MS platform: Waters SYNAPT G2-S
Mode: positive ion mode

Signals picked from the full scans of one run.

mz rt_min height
312.129 2.16 8.4e2
242.138 2.16 8.0e2
271.046 2.16 7.8e2
106.065 2.16 7.7e2
445.112 2.16 7.7e2
165.065 2.16 7.6e2
326.197 2.16 7.5e2
184.096 2.16 7.2e2
168.065 2.16 7.1e2
305.302 2.16 6.9e2
425.154 2.16 6.8e2
242.113 2.16 6.8e2
242.102 2.16 6.5e2
191.106 2.16 6.4e2
463.253 2.16 5.8e2
264.038 2.16 5.7e2
427.172 2.16 5.4e2
290.121 2.16 5.2e2
293.135 2.16 5.2e2
196.133 2.16 5.2e2
171.114 2.16 5.0e2
119.085 2.16 4.9e2
439.098 2.16 4.8e2
404.108 2.16 4.7e2
230.101 2.16 4.6e2
423.125 2.16 4.6e2
301.212 2.19 2.0e3
519.111 2.19 1.5e3
185.128 2.19 1.3e3
291.083 2.19 1.3e3
133.076 2.19 1.0e3
163.042 2.19 9.3e2
135.030 2.19 9.1e2
238.092 2.19 8.8e2
259.096 2.19 8.4e2
121.039 2.19 7.4e2
326.037 2.19 6.8e2
326.193 2.19 6.6e2
133.101 2.19 6.6e2
255.101 2.19 6.4e2
256.118 2.19 6.3e2
222.112 2.19 6.1e2
261.087 2.19 6.0e2
194.117 2.19 5.7e2
490.106 2.19 5.7e2
153.055 2.19 5.5e2
284.113 2.19 5.4e2
309.144 2.19 5.3e2
365.105 2.19 5.3e2
225.123 2.19 4.8e2
268.153 2.19 4.7e2
192.087 2.19 4.6e2
330.228 2.19 4.6e2
179.117 2.20 2.5e3
162.055 2.20 2.3e3
190.122 2.20 2.0e3
125.107 2.20 2.0e3
202.107 2.20 1.7e3
313.070 2.20 1.1e3
147.055 2.20 8.7e2
162.091 2.20 7.1e2
112.075 2.20 6.9e2
339.121 2.20 5.4e2
136.039 2.20 5.2e2
210.111 2.20 4.9e2
168.101 2.20 4.7e2
169.097 2.20 4.7e2
310.163 2.20 4.6e2
152.056 2.22 2.6e3
215.102 2.22 2.3e3
378.147 2.22 2.1e3
283.127 2.22 1.8e3
208.096 2.22 1.4e3
191.081 2.22 1.3e3
298.200 2.22 1.2e3
168.078 2.22 9.5e2
216.123 2.22 9.5e2
175.150 2.22 9.2e2
310.146 2.22 9.1e2
164.070 2.22 6.3e2
325.149 2.22 6.2e2
120.080 2.22 6.0e2
243.085 2.22 5.5e2
267.080 2.22 5.4e2
249.123 2.22 5.2e2
246.022 2.22 5.1e2
234.094 2.22 5.1e2
275.139 2.22 4.8e2
760.218 2.24 2.1e3
123.044 2.24 1.7e3
130.086 2.24 1.7e3
186.058 2.24 9.1e2
100.076 2.24 8.8e2
309.109 2.24 8.8e2
164.107 2.24 8.3e2
134.026 2.24 7.7e2
206.117 2.24 7.5e2
283.109 2.24 7.5e2
128.027 2.24 7.3e2
149.096 2.24 6.8e2
223.143 2.24 6.6e2
228.062 2.24 6.0e2
170.059 2.24 5.8e2
281.051 2.24 5.7e2
285.111 2.24 5.6e2
142.122 2.24 5.4e2
217.124 2.24 4.9e2
171.095 2.24 4.6e2
185.070 2.25 2.3e3
209.092 2.25 1.1e3
384.114 2.25 9.2e2
197.092 2.25 8.3e2
267.100 2.25 7.9e2
143.118 2.25 7.2e2
214.107 2.25 7.1e2
190.086 2.25 6.3e2
115.075 2.25 6.2e2
231.112 2.25 6.0e2
151.111 2.25 5.9e2
227.143 2.25 5.9e2
272.111 2.25 5.6e2
131.085 2.25 5.4e2
251.102 2.25 5.2e2
193.122 2.25 4.7e2
136.075 2.27 1.1e3
181.033 2.27 8.1e2
250.143 2.27 7.0e2
835.228 2.27 6.4e2
116.107 2.27 6.3e2
365.101 2.27 5.8e2
289.118 2.27 5.8e2
269.112 2.27 5.2e2
301.139 2.29 2.4e3
187.180 2.29 2.3e3
232.154 2.29 2.0e3
152.070 2.29 1.8e3
122.024 2.29 1.6e3
308.104 2.29 1.6e3
419.133 2.29 1.4e3
226.037 2.29 1.4e3
226.143 2.29 1.3e3
687.198 2.29 1.2e3
105.070 2.29 8.5e2
224.127 2.29 7.6e2
227.084 2.29 7.4e2
128.070 2.29 7.3e2
170.153 2.29 7.1e2
198.043 2.29 6.9e2
355.040 2.29 6.8e2
376.057 2.29 6.7e2
161.071 2.29 6.4e2
613.179 2.29 6.0e2
196.096 2.29 5.9e2
251.114 2.29 5.8e2
248.112 2.29 5.2e2
176.070 2.29 4.8e2
109.064 2.29 4.7e2
299.159 2.29 4.7e2
167.068 2.29 4.6e2
120.044 2.31 1.3e3
133.064 2.31 1.3e3
355.046 2.31 1.1e3
212.091 2.31 1.1e3
257.094 2.31 1.1e3
151.086 2.31 1.0e3
350.122 2.31 1.0e3
174.091 2.31 8.6e2
196.998 2.31 8.5e2
287.146 2.31 8.1e2
145.048 2.31 8.0e2
160.042 2.31 7.2e2
281.148 2.31 6.8e2
187.108 2.31 6.3e2
167.106 2.31 5.3e2
229.154 2.31 5.1e2
258.098 2.31 4.9e2
497.119 2.31 4.9e2
154.098 2.31 4.9e2
135.055 2.32 1.5e3
107.049 2.32 1.2e3
200.091 2.32 1.1e3
761.217 2.32 1.1e3
239.105 2.32 8.5e2
193.134 2.32 8.1e2
174.055 2.32 7.7e2
449.106 2.32 6.9e2
140.053 2.32 6.5e2
176.107 2.32 5.8e2
141.066 2.32 5.4e2
240.100 2.32 4.8e2
219.139 2.32 4.7e2
233.091 2.34 1.9e3
437.162 2.34 1.4e3
204.068 2.34 1.1e3
257.030 2.34 1.1e3
113.023 2.34 1.1e3
165.055 2.34 7.4e2
197.128 2.34 6.6e2
355.052 2.34 5.7e2
110.060 2.34 5.3e2
